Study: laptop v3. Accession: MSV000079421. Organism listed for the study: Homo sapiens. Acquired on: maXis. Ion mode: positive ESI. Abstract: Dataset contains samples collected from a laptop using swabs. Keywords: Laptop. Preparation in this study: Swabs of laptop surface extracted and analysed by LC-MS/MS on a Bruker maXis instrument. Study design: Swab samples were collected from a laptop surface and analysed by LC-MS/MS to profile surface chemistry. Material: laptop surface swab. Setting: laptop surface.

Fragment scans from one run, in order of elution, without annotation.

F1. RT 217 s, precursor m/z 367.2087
M/Z RelativeIntensity
97.0252 13.35
107.0500 26.44
149.0607 19.35
153.0541 15.81
157.0181 14.99
161.1034 13.62
167.0705 37.06
176.1674 14.44
182.8221 13.89
185.1110 22.62
190.0753 14.17
195.0925 22.89
197.0820 15.81
205.0842 16.35
205.1332 13.62
210.1470 13.89
251.1243 100.00
252.1260 27.25
261.0926 13.89
283.0565 14.17
291.1522 22.07
293.1293 17.98
294.1405 17.98
307.1734 13.62
347.1713 14.44
349.2034 23.44
365.1935 88.57
367.2057 79.30

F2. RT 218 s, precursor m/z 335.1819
M/Z RelativeIntensity
109.1025 13.02
115.0491 11.98
132.0496 11.98
133.0685 15.10
143.0959 12.76
149.0924 13.02
160.0528 11.98
163.0427 13.54
163.0619 12.24
163.0859 12.24
165.0677 11.72
175.1187 15.62
185.0607 18.75
189.0504 14.84
192.0865 21.62
196.0924 12.50
207.0654 11.98
207.1284 11.98
213.0687 12.50
217.0815 13.28
221.0843 11.98
275.1118 11.98
292.1765 11.72
302.0097 11.98
314.6878 13.28
316.1782 11.72
333.1607 12.50
335.1820 100.00

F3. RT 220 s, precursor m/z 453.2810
M/Z RelativeIntensity
121.0659 4.63
121.9427 4.97
123.0417 6.52
125.1097 4.20
137.0524 5.49
169.0766 5.06
171.0202 4.89
177.0538 12.61
180.0393 4.20
195.1466 4.54
200.1169 4.20
204.1768 4.97
217.1253 4.46
251.0851 7.37
251.1152 7.55
266.1357 4.46
277.1455 5.32
289.8933 4.72
291.1406 4.80
338.7915 4.97
351.1440 5.40
351.1807 4.20
433.2158 6.69
433.2488 8.58
435.2640 10.03
436.2968 4.37
451.2672 42.87
453.2786 100.00

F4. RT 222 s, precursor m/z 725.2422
M/Z RelativeIntensity
107.0837 8.10
128.0712 7.84
149.1008 15.16
173.0929 10.16
177.1012 7.71
179.1066 7.84
189.0612 14.39
195.1021 10.41
197.1350 9.00
203.1382 8.48
217.1252 8.10
227.1246 10.28
238.1236 7.84
253.1554 7.84
266.1031 10.03
273.1789 11.95
317.1086 9.12
328.4007 7.84
335.1794 12.08
347.1843 9.90
349.1619 7.84
366.1856 10.41
383.1506 9.00
413.1629 8.61
436.1287 7.84
457.1695 7.97
710.7279 8.36
725.2427 100.00

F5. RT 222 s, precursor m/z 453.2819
M/Z RelativeIntensity
146.0775 5.69
147.0500 6.16
159.1132 5.69
161.0603 5.58
166.0987 5.46
175.0369 5.92
177.0793 5.46
181.0867 5.58
185.0498 6.27
202.1304 6.74
211.0820 6.16
229.0792 7.90
237.1253 6.62
253.1089 5.92
265.0758 6.51
308.0698 5.92
337.1641 7.09
349.3180 6.39
363.2198 10.57
363.2501 5.58
371.0113 6.04
396.1711 5.58
417.3853 5.81
433.2460 6.39
435.2719 13.48
436.2778 6.62
451.2646 45.07
453.2811 100.00

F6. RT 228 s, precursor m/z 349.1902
M/Z RelativeIntensity
89.0179 91.84
93.0705 61.67
107.0496 63.02
112.9873 65.80
117.0412 84.98
128.0607 63.02
132.0919 64.41
135.0831 78.12
137.0617 93.22
144.0667 75.39
149.0735 75.39
149.1020 83.59
168.0753 69.88
169.1081 69.88
173.0636 90.45
179.0427 76.73
180.0045 83.59
188.1436 63.02
207.1009 71.27
209.0760 72.61
235.0497 69.88
249.0819 63.02
250.0872 69.88
253.7831 67.14
283.0543 68.53
333.2036 100.00
347.1867 94.53
347.2287 83.59

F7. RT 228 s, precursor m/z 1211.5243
M/Z RelativeIntensity
47.0478 3.84
86.1022 3.77
148.1250 3.84
151.0777 5.79
157.1103 4.04
166.0910 3.91
171.1155 4.71
181.0424 3.84
181.0974 3.70
205.0462 3.84
207.0642 5.52
262.1411 3.70
299.1239 5.45
325.1009 3.70
352.1458 5.25
352.6996 4.17
437.2215 3.84
442.2420 4.38
446.9338 3.84
501.9681 3.77
615.2401 35.89
615.3126 4.04
616.2496 12.66
617.2547 100.00
618.2594 36.77
619.2582 12.39
620.2629 4.17
620.2940 6.60

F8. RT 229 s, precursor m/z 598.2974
M/Z RelativeIntensity
98.9862 16.27
107.0449 12.83
119.0484 7.96
125.0003 14.49
125.8381 8.44
131.0468 11.64
161.0943 9.98
167.0707 23.03
168.0689 11.29
182.0701 9.86
183.1014 8.55
184.0736 100.00
185.0789 15.56
199.0733 8.20
206.0593 10.33
250.1080 8.31
278.0881 10.69
309.1076 12.83
310.1199 9.74
359.1444 9.86
401.1540 8.91
437.2383 7.96
481.2781 10.57
579.3491 8.79
595.3386 16.63
596.2900 8.44
596.3519 14.49
598.2925 11.76

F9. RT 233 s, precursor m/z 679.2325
M/Z RelativeIntensity
111.0788 21.62
123.0827 24.33
131.0497 31.76
131.0836 26.34
149.0979 28.05
171.1191 33.11
173.0997 32.42
173.1284 23.99
177.0917 52.05
182.0511 30.40
183.1340 22.30
199.1390 28.37
215.0030 21.96
245.1480 23.99
282.1398 22.97
293.1728 23.32
321.2043 25.00
335.1831 93.26
336.1873 23.32
337.1048 24.66
337.2018 23.65
351.2115 48.66
365.1964 26.34
407.2101 23.99
414.1169 23.65
456.1397 29.05
677.3951 27.37
679.2247 100.00

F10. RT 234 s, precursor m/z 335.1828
M/Z RelativeIntensity
65.0525 12.50
79.8717 11.92
121.0988 18.31
122.0375 13.95
123.0498 14.54
124.0555 11.63
126.0903 11.63
128.0584 11.33
147.0814 15.41
151.0606 13.37
163.1365 11.63
169.0642 13.66
169.0978 14.25
175.1159 11.92
183.0912 13.37
190.0578 13.66
210.0643 15.41
213.0193 12.21
216.0951 15.70
237.0907 13.37
263.0918 16.56
268.0661 17.15
288.1927 13.09
317.1440 12.79
325.1870 11.63
327.3997 12.50
332.7393 11.63
335.1816 100.00

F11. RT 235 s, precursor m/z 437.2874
M/Z RelativeIntensity
57.0066 9.36
95.0958 9.94
115.0526 15.98
119.0505 10.14
119.0852 10.33
122.8998 10.53
127.0523 13.45
139.0032 10.14
144.8519 9.36
159.0781 9.55
171.0583 10.33
193.0577 9.55
197.0932 9.75
295.1512 15.21
317.1405 9.75
324.2017 9.36
329.1796 9.94
338.1622 9.94
349.1954 11.69
417.2554 13.65
417.2879 12.28
419.2370 13.06
419.2787 19.10
420.6581 11.69
434.2620 11.30
435.2320 49.51
435.2598 33.52
437.2832 100.00

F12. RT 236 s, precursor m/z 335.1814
M/Z RelativeIntensity
107.0517 8.50
109.0621 8.01
118.9379 8.33
122.0328 7.19
123.0520 10.13
123.0807 15.36
135.0692 7.35
144.0131 8.33
144.0585 8.33
146.0414 7.84
152.0570 8.83
162.0299 6.86
163.0909 7.03
165.0496 7.68
165.1033 9.64
167.0432 7.51
167.0766 8.66
191.0543 6.86
191.0735 7.19
197.9232 8.01
198.0687 8.01
201.0717 7.68
205.1013 7.03
207.1169 8.17
235.0589 8.33
288.1050 8.50
333.2235 10.78
335.1833 100.00

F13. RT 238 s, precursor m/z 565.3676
M/Z RelativeIntensity
135.0813 15.81
137.0625 13.46
151.0344 12.01
153.0534 11.42
167.0723 14.64
181.0550 14.20
191.0693 14.64
217.0835 14.93
249.1529 12.59
251.1669 9.66
291.1676 11.27
293.1714 29.86
297.1237 14.20
310.1179 9.08
315.1110 15.52
321.0990 12.01
335.1782 9.52
341.1510 10.39
351.1282 10.69
358.1591 9.81
359.1509 10.25
365.1336 10.25
366.1282 10.25
409.2232 14.34
563.3040 15.52
563.3550 34.40
563.8196 9.81
565.3677 100.00

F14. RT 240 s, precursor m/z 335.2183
M/Z RelativeIntensity
103.0531 66.64
107.0869 62.32
109.0279 63.75
115.0599 66.64
117.0716 63.75
121.0618 57.96
124.0513 59.39
133.1007 75.36
137.0154 63.75
144.9144 60.85
163.0252 65.21
164.1038 59.39
165.0703 57.96
167.0701 85.50
168.0731 62.32
179.1096 100.00
182.0570 73.89
188.1386 63.75
201.0580 63.75
201.0946 94.22
216.0982 78.25
222.0851 57.96
244.1888 69.53
262.1480 68.10
277.1764 75.36
288.1629 63.75
294.7761 81.14
333.1528 57.96

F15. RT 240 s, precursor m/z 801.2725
M/Z RelativeIntensity
121.0633 17.32
125.0610 18.48
129.0696 18.25
131.0853 18.93
139.0738 22.86
158.0992 23.10
169.0928 16.63
175.0405 24.94
177.0871 21.47
179.0723 19.40
183.1124 16.86
184.0685 38.57
185.1276 18.48
209.1570 17.55
211.1518 19.63
217.1608 20.32
247.1305 17.79
295.0869 18.02
317.1749 19.86
378.0961 25.42
385.1167 27.71
399.1366 23.33
400.1437 19.17
408.1100 18.25
408.1365 21.25
423.1463 16.86
627.2130 18.48
801.2774 100.00

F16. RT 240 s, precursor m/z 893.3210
M/Z RelativeIntensity
116.0818 23.33
123.0821 23.33
129.0613 20.61
144.0826 26.98
149.0999 39.99
205.0449 31.20
221.1213 28.17
239.1193 23.33
247.1301 30.30
265.0861 32.42
285.1765 22.73
303.1844 22.42
309.1010 30.30
323.0826 24.85
337.1142 26.37
349.1989 26.98
365.2471 25.76
375.2103 20.91
385.1201 20.61
393.2571 24.24
395.2530 21.22
435.2413 25.76
437.2787 23.94
467.2635 20.91
511.3091 26.66
563.3453 23.33
594.2026 20.61
893.3099 100.00

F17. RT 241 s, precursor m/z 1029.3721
M/Z RelativeIntensity
135.0787 25.66
137.0603 22.40
157.1007 28.25
168.0742 26.95
175.0402 26.95
175.1144 30.20
177.1183 27.93
179.0725 22.40
181.0495 49.02
239.1532 29.22
261.1349 21.75
263.1213 24.67
271.0946 31.18
305.1109 21.11
305.1748 28.25
322.1254 25.66
355.1136 25.32
360.7122 22.08
368.1220 38.96
397.1275 25.00
403.2548 23.71
437.1249 21.11
439.1455 27.59
455.1233 26.29
584.0669 25.00
649.2297 27.59
1027.3564 21.42
1029.3751 100.00

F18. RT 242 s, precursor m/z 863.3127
M/Z RelativeIntensity
109.0631 22.39
116.0574 22.67
121.0683 20.94
121.1030 24.41
129.0694 27.03
131.0827 27.03
137.0582 23.84
141.0711 22.96
159.0821 23.55
167.0732 29.93
173.1351 31.40
175.0398 34.89
175.0776 23.84
175.1123 24.13
176.1176 23.25
178.1023 22.39
205.0464 100.00
207.1286 21.51
367.2227 23.55
415.1329 30.22
429.1533 21.80
433.2681 29.66
435.2438 27.32
435.2873 20.35
453.2780 22.39
469.1656 22.96
635.2138 22.39
863.3107 66.26

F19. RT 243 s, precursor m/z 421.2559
M/Z RelativeIntensity
46.9660 12.41
64.9691 15.93
115.0534 19.68
121.0667 11.94
121.1001 12.65
122.9726 13.11
130.0770 11.71
147.0983 12.65
149.0575 13.59
151.0460 13.82
161.0587 11.94
182.8518 12.41
195.1227 13.35
217.0814 19.20
223.1124 12.88
261.1698 11.71
272.3285 11.94
289.1490 13.11
293.2106 14.05
307.1725 12.65
318.1577 17.10
335.1797 24.35
336.0192 11.71
336.1696 12.41
401.2302 18.51
419.2100 14.51
419.2398 38.65
421.2551 100.00

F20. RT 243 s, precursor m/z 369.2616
M/Z RelativeIntensity
104.0628 22.62
109.0609 17.86
135.0777 18.25
137.0594 20.24
142.8747 19.04
145.1034 18.65
148.9370 22.22
153.0862 17.46
153.1329 17.46
160.0829 20.24
167.0766 20.24
171.0740 21.83
173.0896 22.62
185.1121 19.84
190.0823 21.42
203.0901 20.63
205.0615 17.86
241.1929 20.24
243.0494 17.46
261.1859 17.46
265.0792 20.24
276.0360 17.46
278.1081 18.25
293.0759 19.45
296.1018 19.84
307.1806 21.83
337.0954 19.04
367.2082 100.00

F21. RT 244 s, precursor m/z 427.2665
M/Z RelativeIntensity
70.0712 15.75
91.0583 14.09
119.0918 14.09
124.0821 15.47
132.0542 16.30
133.0294 16.03
140.0179 18.79
145.1010 15.20
149.0996 14.09
155.0435 14.37
165.0931 16.03
167.0792 15.20
173.1296 15.75
181.0532 17.96
183.0347 14.92
187.0804 19.34
201.0182 15.20
204.0803 14.92
209.1279 15.47
216.0659 14.92
236.9805 14.92
253.1185 14.64
292.0847 14.64
317.1406 15.47
408.1221 14.64
425.2169 16.03
425.2396 22.66
427.2633 100.00

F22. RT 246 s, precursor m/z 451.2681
M/Z RelativeIntensity
158.0937 7.40
159.8160 7.00
161.0679 7.26
165.0900 9.25
171.0815 7.00
171.1143 13.73
193.0906 7.40
197.1320 7.40
235.0882 8.98
249.0784 7.53
251.1265 21.67
251.1666 20.61
261.1307 7.14
265.1423 11.36
291.1580 11.10
335.1833 84.67
336.1832 22.99
349.1960 8.85
375.2158 7.53
378.1923 15.19
393.2205 13.48
394.2366 13.34
401.1533 8.06
415.2415 7.40
433.2537 21.01
449.2185 13.48
449.2503 27.08
451.2676 100.00

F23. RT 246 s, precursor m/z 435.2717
M/Z RelativeIntensity
103.0549 4.51
103.8558 4.85
115.0582 4.42
135.0667 4.42
141.0501 4.42
147.0450 6.81
148.0184 5.02
160.0801 4.59
167.1057 4.51
168.0699 4.51
174.0751 5.10
181.0523 5.36
189.0993 5.53
191.0787 5.27
211.1597 4.51
239.1216 5.61
243.0737 4.85
251.1243 9.36
251.1572 9.10
283.0773 4.68
309.6700 4.85
336.1867 5.44
351.2118 4.93
397.2200 4.51
417.2631 7.40
419.2768 11.74
433.2485 11.90
435.2693 100.00

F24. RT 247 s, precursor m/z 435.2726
M/Z RelativeIntensity
98.9859 3.52
109.0670 3.28
111.0782 3.15
119.0474 3.28
135.0832 3.40
151.0703 5.32
164.0495 3.46
167.0705 7.67
176.0855 3.52
210.1958 3.15
228.2370 3.46
240.7882 3.28
251.1232 4.58
257.1520 3.71
267.1355 3.71
273.0834 3.15
281.1070 3.59
291.1980 3.59
296.9061 3.40
303.1645 3.34
335.1839 9.22
336.1729 4.64
377.2288 7.11
412.6575 3.52
417.2144 6.18
417.2572 5.44
433.2520 16.88
435.2711 100.00

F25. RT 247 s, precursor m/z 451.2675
M/Z RelativeIntensity
84.0789 9.16
181.0544 9.64
191.0891 9.64
206.1219 9.33
227.1358 9.16
251.1257 19.29
251.1573 12.54
252.1700 9.00
261.1116 9.97
267.1579 9.97
285.7973 10.29
309.1667 14.79
310.1734 9.16
335.1846 93.41
335.2334 8.84
336.1877 18.32
349.1982 22.02
375.2212 9.97
393.2267 23.95
393.2574 13.83
394.2288 16.88
433.1310 12.22
433.2535 18.65
434.2631 11.74
435.2745 10.45
449.2539 43.58
449.2867 22.02
451.2653 100.00

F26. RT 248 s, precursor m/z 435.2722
M/Z RelativeIntensity
68.9010 4.41
136.0556 4.79
136.1021 4.33
149.0609 5.55
150.0043 4.87
153.8376 4.64
154.1239 6.16
167.0711 6.62
167.0896 4.33
203.1044 6.77
245.1131 4.94
251.1245 7.68
260.1715 4.41
288.0883 4.79
295.1549 5.10
317.1708 7.30
319.1519 5.17
319.1956 4.56
335.1810 6.16
336.1908 5.78
377.2225 5.02
378.2342 6.39
417.2265 5.40
417.2605 8.14
432.2531 4.94
433.2144 9.89
433.2564 12.32
435.2723 100.00

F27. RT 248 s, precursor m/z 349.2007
M/Z RelativeIntensity
106.0665 8.25
119.0875 7.72
121.0551 7.02
122.0616 8.95
144.0633 8.95
145.0987 7.72
153.1281 7.19
160.0805 7.72
164.0753 8.07
165.0421 8.25
167.1152 10.00
177.0593 7.54
182.1535 7.72
199.7825 7.19
201.1254 7.72
204.1742 7.72
206.1280 7.02
208.0883 8.25
212.0686 7.54
229.1035 9.65
232.1293 8.77
235.1445 8.25
250.1157 8.07
252.8498 7.37
267.1165 7.72
287.1306 7.72
332.1957 7.19
349.1975 100.00

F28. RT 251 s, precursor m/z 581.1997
M/Z RelativeIntensity
99.0612 9.68
125.0646 12.17
145.0641 10.27
151.0422 26.54
153.0508 15.25
153.0952 13.20
161.0556 9.68
168.0703 12.90
184.0707 11.73
220.0655 9.97
241.0849 9.39
249.1512 10.41
261.1174 15.39
323.0942 13.64
325.0993 17.59
356.1051 11.73
357.1237 10.56
379.2150 11.00
421.2562 10.41
436.2744 9.68
439.2696 13.20
463.2630 18.77
467.2892 15.83
523.3312 12.02
524.3450 10.71
563.3486 16.27
578.3365 15.10
579.3484 100.00

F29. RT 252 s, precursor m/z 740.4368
M/Z RelativeIntensity
123.0807 15.55
131.0866 17.91
137.0569 14.56
153.0520 32.89
161.0584 15.16
165.0574 13.39
167.0733 14.37
175.1134 17.13
177.0931 17.32
181.0484 32.08
184.0746 100.00
193.0824 12.99
217.0844 14.97
239.1088 17.32
265.0797 15.94
266.0807 14.17
277.0855 22.05
278.0969 14.76
295.1008 17.32
309.1167 15.55
323.0883 52.73
324.0988 18.51
325.1022 23.03
327.1277 14.76
331.0984 16.33
340.1342 17.71
355.1180 28.74
427.2262 14.17

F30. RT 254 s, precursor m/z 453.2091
M/Z RelativeIntensity
95.0871 15.91
105.0714 20.68
113.0211 12.73
149.0621 13.40
165.0549 12.73
168.0701 11.14
169.9625 10.68
198.0574 10.68
204.1767 12.73
206.0849 10.91
209.0793 17.04
211.1137 11.14
220.0623 12.05
225.1086 17.96
245.1501 12.05
251.0566 10.91
259.8088 13.64
261.1082 12.73
265.1017 10.68
268.7729 11.82
309.1576 12.73
312.0755 10.68
346.1623 11.14
359.8810 10.91
391.2398 15.91
434.2577 22.05
451.2667 54.30
453.2066 100.00

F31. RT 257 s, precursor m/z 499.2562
M/Z RelativeIntensity
103.0530 9.11
106.0766 8.75
121.1009 10.53
165.0853 14.82
167.0648 9.28
171.0843 10.00
171.1155 9.64
179.0799 9.28
181.0706 11.25
184.0738 10.36
186.8149 9.64
194.1153 10.00
199.0213 9.11
245.1432 9.11
261.1102 100.00
262.1128 23.22
263.0852 10.18
264.0893 10.18
265.1298 9.47
267.1307 9.11
267.1539 11.79
272.1773 12.14
343.2751 10.36
384.1599 9.47
396.1037 10.89
468.3166 9.11
497.2325 28.56
499.2537 26.07

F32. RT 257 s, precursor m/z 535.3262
M/Z RelativeIntensity
145.0280 14.09
149.0989 10.53
181.0465 10.69
195.0993 9.68
240.0816 15.45
251.1070 10.02
253.0898 11.71
261.1068 19.52
263.1594 11.38
264.0775 15.62
267.1647 11.04
279.1202 9.84
283.1044 12.73
311.1258 10.19
317.0235 9.68
335.1812 11.55
335.2151 10.19
379.2076 14.94
419.2480 23.25
420.2013 10.36
421.2620 20.20
455.1138 10.19
467.1082 9.84
476.2725 14.09
503.2999 9.84
517.3079 15.11
533.3024 30.74
535.3217 100.00

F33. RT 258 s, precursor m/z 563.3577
M/Z RelativeIntensity
131.0826 9.27
151.0816 14.89
167.0703 12.31
173.1166 10.03
184.0774 16.87
213.1616 9.42
227.1366 9.73
249.1400 11.85
265.1353 10.94
267.1530 10.33
279.1588 12.92
295.1540 9.88
298.0898 12.46
307.1961 10.03
349.1933 13.53
351.1269 12.46
351.1707 19.15
379.2148 12.31
381.2463 12.16
393.2045 9.27
447.2662 13.83
463.2636 10.03
503.2914 10.49
543.3434 13.53
545.4071 9.73
549.3896 9.73
561.3391 37.55
563.3556 100.00

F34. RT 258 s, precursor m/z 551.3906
M/Z RelativeIntensity
91.0558 19.93
109.1020 20.28
141.1449 20.98
165.0825 23.78
184.0733 28.66
189.1298 19.58
219.1166 21.68
220.1776 19.58
230.0465 19.93
231.1426 20.98
251.1310 28.32
258.1195 20.63
265.1376 31.13
279.0906 25.17
293.1733 21.68
335.1796 42.31
337.1081 22.03
349.1661 21.33
349.2008 25.17
351.3877 19.58
394.1838 19.93
453.2920 22.38
483.3424 20.98
493.2662 29.71
548.3366 25.88
549.3331 47.90
549.3723 84.96
551.3865 100.00

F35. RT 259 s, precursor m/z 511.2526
M/Z RelativeIntensity
101.0563 13.81
110.0371 14.59
121.0025 14.32
122.0306 14.32
133.0661 13.81
133.0982 20.84
145.1069 14.06
149.0559 15.10
153.0941 14.84
154.0877 13.54
164.1414 15.88
167.1460 14.84
184.8173 14.59
220.1745 13.28
225.1804 15.88
259.0947 14.84
261.1120 14.59
267.1227 14.32
279.1623 14.32
291.1203 14.59
291.2051 13.81
295.0857 13.54
299.0312 13.28
334.7483 14.84
339.1797 15.10
509.2492 31.76
509.3080 32.03
511.2510 100.00

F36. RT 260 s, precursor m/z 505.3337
M/Z RelativeIntensity
105.0653 31.20
117.0757 34.14
118.0719 31.20
123.1380 31.78
125.0809 31.20
151.0704 42.95
161.0606 32.37
181.0935 35.31
183.0697 31.20
188.0737 31.20
189.1324 39.42
192.1031 29.42
203.1071 36.48
203.1694 30.01
221.0547 32.37
227.1270 45.33
228.1803 40.61
240.0762 30.59
251.1166 50.63
261.1050 34.72
267.1508 58.85
279.1457 32.37
279.1769 32.37
289.1456 38.84
299.1982 31.20
380.2386 31.78
433.1812 35.31
503.2964 100.00

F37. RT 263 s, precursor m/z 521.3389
M/Z RelativeIntensity
95.0920 10.91
97.0665 9.23
123.0805 15.10
123.1199 12.92
125.1032 10.24
133.1052 13.59
160.0755 8.89
165.0906 13.59
165.1366 10.57
191.1589 8.89
211.0822 10.74
235.1292 14.77
258.0365 8.89
261.1087 12.25
309.1552 9.23
363.1877 11.74
389.1850 11.24
403.2036 17.29
403.2427 9.23
419.2297 18.12
447.2976 12.41
501.2798 13.93
502.3285 15.10
503.2863 11.07
505.2698 12.08
518.2286 10.91
519.3024 69.48
521.3423 100.00

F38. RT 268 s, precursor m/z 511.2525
M/Z RelativeIntensity
120.1074 7.89
129.1206 6.95
145.1010 11.90
145.1178 7.22
157.1030 7.62
163.0351 6.55
165.1187 6.55
166.0676 7.22
184.0726 7.35
189.0942 7.09
189.1517 8.56
190.1622 7.49
195.0968 7.09
198.0744 7.22
268.1655 7.09
289.1473 8.15
296.0848 10.30
308.0736 7.62
308.2062 6.95
322.2678 7.22
435.2760 14.44
438.2829 7.62
447.2749 7.89
472.2889 7.09
509.2227 6.82
509.2680 8.83
509.3145 19.12
511.2504 100.00

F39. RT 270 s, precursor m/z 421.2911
M/Z RelativeIntensity
120.0920 14.86
121.9953 15.12
137.1012 13.79
150.1137 13.79
161.0630 14.32
187.0759 15.12
193.1239 14.32
197.1237 14.32
223.0813 14.06
235.1319 20.15
283.0923 16.98
289.8050 14.32
291.1146 19.63
296.1103 16.44
307.0931 15.38
329.2118 15.65
337.1090 16.98
352.1356 17.24
353.0517 23.88
367.2936 14.59
375.2594 15.38
401.2281 19.63
402.2676 21.48
403.2779 23.61
418.2631 23.34
419.2381 36.87
419.2708 36.87
421.2858 100.00

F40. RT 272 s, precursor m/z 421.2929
M/Z RelativeIntensity
81.8710 9.48
95.0842 11.29
105.0668 11.90
127.1085 9.07
131.0835 11.09
143.0936 9.27
150.0287 8.67
159.0782 10.89
161.1188 10.69
167.0716 13.11
173.1350 10.28
185.1291 10.08
192.0342 8.87
195.1024 11.29
207.1571 9.48
227.1303 10.49
238.0533 10.49
241.1560 9.07
249.0602 9.68
261.1388 9.07
292.1018 8.87
336.9715 10.69
342.1270 9.07
346.1294 11.09
361.2370 9.48
403.2901 13.71
404.2798 18.35
419.2401 100.00

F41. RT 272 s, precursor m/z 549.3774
M/Z RelativeIntensity
95.0842 5.30
106.0742 5.39
113.0635 6.04
123.1205 9.48
179.1071 7.62
184.0717 7.53
237.1031 7.43
247.0705 6.32
249.1458 7.15
265.1454 6.69
291.1998 8.64
319.6852 5.67
321.1993 5.67
333.1703 6.97
335.1818 20.45
336.1902 6.97
375.2502 8.00
376.2352 5.39
377.1891 6.88
387.2182 5.48
393.2216 11.15
449.2881 7.71
489.2725 6.97
491.2602 6.79
529.3415 10.69
531.3580 6.60
547.3562 33.64
549.3737 100.00

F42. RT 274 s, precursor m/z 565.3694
M/Z RelativeIntensity
135.0779 5.95
193.0867 5.08
251.1247 4.82
267.1283 5.01
267.1617 4.70
279.1636 5.14
291.1586 5.89
294.1648 4.01
305.1694 4.51
323.1834 6.45
363.2133 7.27
365.2216 4.20
380.2376 3.88
423.2702 5.26
447.2722 10.34
448.2743 4.20
449.2814 10.15
450.2931 8.90
466.2493 4.07
489.3212 4.45
505.2957 4.82
508.3388 3.95
545.3375 6.58
547.3603 5.51
562.3419 6.52
563.3568 45.56
563.4568 5.26
565.3701 100.00

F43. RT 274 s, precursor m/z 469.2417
M/Z RelativeIntensity
99.0435 10.67
105.0725 15.01
107.0489 11.86
115.0365 12.84
117.0694 10.47
129.0688 11.27
147.0455 10.87
149.0987 16.41
154.1437 10.67
157.0632 11.66
158.0992 9.69
167.0650 11.27
175.1478 9.48
178.0572 9.69
181.0995 10.08
187.0437 9.48
189.1600 10.28
213.1644 9.48
225.1112 10.47
227.1004 9.69
251.1075 9.88
257.1080 9.48
257.1303 9.48
295.1756 9.48
315.1572 11.27
343.2500 9.69
467.2660 12.05
469.2403 100.00

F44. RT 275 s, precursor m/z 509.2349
M/Z RelativeIntensity
95.0533 17.33
119.0898 17.96
123.1161 15.48
127.1130 17.96
128.0631 15.78
130.0806 17.33
139.9616 15.48
147.1149 17.65
155.1116 18.58
157.1049 15.48
163.1089 28.49
167.0511 15.48
167.0936 15.48
169.1161 15.78
184.0803 19.81
184.1612 19.19
190.9309 17.33
199.0918 16.72
219.0373 16.41
221.0313 15.78
231.2003 18.26
253.1378 15.78
261.1508 16.10
309.0938 21.67
435.2807 20.74
507.2948 32.20
507.3247 39.62
509.2363 100.00

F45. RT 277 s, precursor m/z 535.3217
M/Z RelativeIntensity
96.0835 21.36
104.1075 34.06
184.0741 89.79
191.1012 23.84
193.1225 21.98
221.0755 25.39
249.1485 21.67
263.1630 21.98
305.1731 22.29
309.1638 32.81
317.1778 22.29
335.1836 40.87
363.2137 27.56
401.2220 25.39
403.2440 25.07
417.2445 28.78
419.2426 74.32
420.2422 24.46
433.2674 21.98
477.2825 40.55
478.2861 31.88
500.3204 23.54
518.3278 25.07
519.3114 28.78
532.2944 26.64
533.3110 69.34
533.3685 38.09
535.3217 100.00

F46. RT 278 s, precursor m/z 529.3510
M/Z RelativeIntensity
91.0481 14.28
95.0880 16.32
98.0681 14.28
141.0739 14.58
147.1138 15.16
149.0976 14.58
149.1311 14.28
163.0731 15.75
209.1181 17.79
231.1757 16.61
233.0879 14.58
265.1522 22.45
307.1944 14.58
315.2381 14.58
331.1375 21.00
372.1497 15.45
373.2707 15.75
390.1895 14.58
415.2066 14.87
415.2431 15.16
449.2701 15.16
459.2467 14.58
469.2768 15.75
481.2196 16.61
483.4994 15.45
513.3470 16.91
527.3304 34.40
529.3455 100.00

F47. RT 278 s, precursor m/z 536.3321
M/Z RelativeIntensity
125.0002 57.30
161.0151 23.85
177.0936 29.62
184.0719 100.00
191.0985 37.32
193.1174 34.62
195.1037 24.62
197.0624 24.62
215.0790 30.39
250.1496 30.00
251.1212 27.31
267.1530 25.76
279.1703 25.76
320.1932 26.93
335.1840 79.64
351.2128 27.69
393.2244 30.39
419.2389 54.24
477.2859 66.92
478.2840 25.76
501.3390 30.77
518.3174 30.39
519.3121 31.55
519.3408 25.00
533.2916 31.15
533.3415 51.53
534.3447 25.00
534.3885 37.70

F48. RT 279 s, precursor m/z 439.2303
M/Z RelativeIntensity
80.0762 13.92
95.0474 14.21
96.0893 13.92
108.0954 15.05
119.0874 14.77
123.0809 14.49
126.0078 13.64
151.0727 15.34
151.1226 15.91
159.1158 14.77
160.0930 15.91
163.0402 14.49
166.1218 14.77
183.0778 15.91
187.0788 13.92
191.1121 15.05
211.0648 19.03
212.1351 14.21
214.0538 14.49
231.1547 14.21
269.0405 16.48
283.1615 14.21
323.0857 15.34
347.0659 15.62
418.6866 14.21
436.2740 37.21
437.2533 23.86
439.2300 100.00

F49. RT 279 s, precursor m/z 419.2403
M/Z RelativeIntensity
108.0912 6.41
119.0853 8.74
125.1031 6.09
151.0387 10.17
155.1079 5.75
164.0797 5.97
171.0480 5.75
189.0559 5.20
191.9542 5.20
193.2292 5.53
208.1140 6.30
209.1854 5.86
209.9166 7.52
227.1295 12.83
228.1382 5.86
233.1130 6.86
241.1590 5.31
249.0758 5.31
250.1660 5.31
279.1005 5.53
286.8542 5.64
317.2221 7.08
335.2397 5.31
362.2477 6.09
417.0404 6.30
417.2214 12.28
417.2585 14.27
419.2424 100.00

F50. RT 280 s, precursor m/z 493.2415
M/Z RelativeIntensity
131.0850 18.70
135.0834 22.77
144.8522 14.90
153.1135 14.37
155.1081 26.29
157.1007 14.37
161.0576 14.64
161.0937 14.64
165.1277 15.44
167.0728 14.37
171.0992 15.44
183.0323 14.37
191.1029 15.44
211.0334 17.61
249.1068 50.39
250.1079 32.52
267.1190 24.93
284.1634 15.17
293.1682 20.06
305.1389 28.47
319.1238 17.61
335.1419 14.64
370.0781 14.64
379.2076 15.72
473.2843 20.32
490.3009 15.99
491.2927 46.34
493.2415 100.00

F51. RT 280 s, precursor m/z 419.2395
M/Z RelativeIntensity
97.0548 11.77
110.1013 11.55
127.1131 13.29
134.0546 11.33
155.1113 11.33
161.0659 14.16
163.1166 11.55
171.1001 19.38
184.0739 12.85
194.0375 11.11
195.1081 10.68
227.1279 15.69
233.1426 9.59
244.2417 9.80
251.0163 11.33
264.0285 10.68
279.1168 9.59
283.1017 10.24
305.1731 10.46
319.1949 10.68
330.1646 10.24
333.1530 10.02
349.1107 11.55
352.2125 12.20
359.2167 13.07
403.2302 10.46
417.2531 21.13
419.2423 100.00
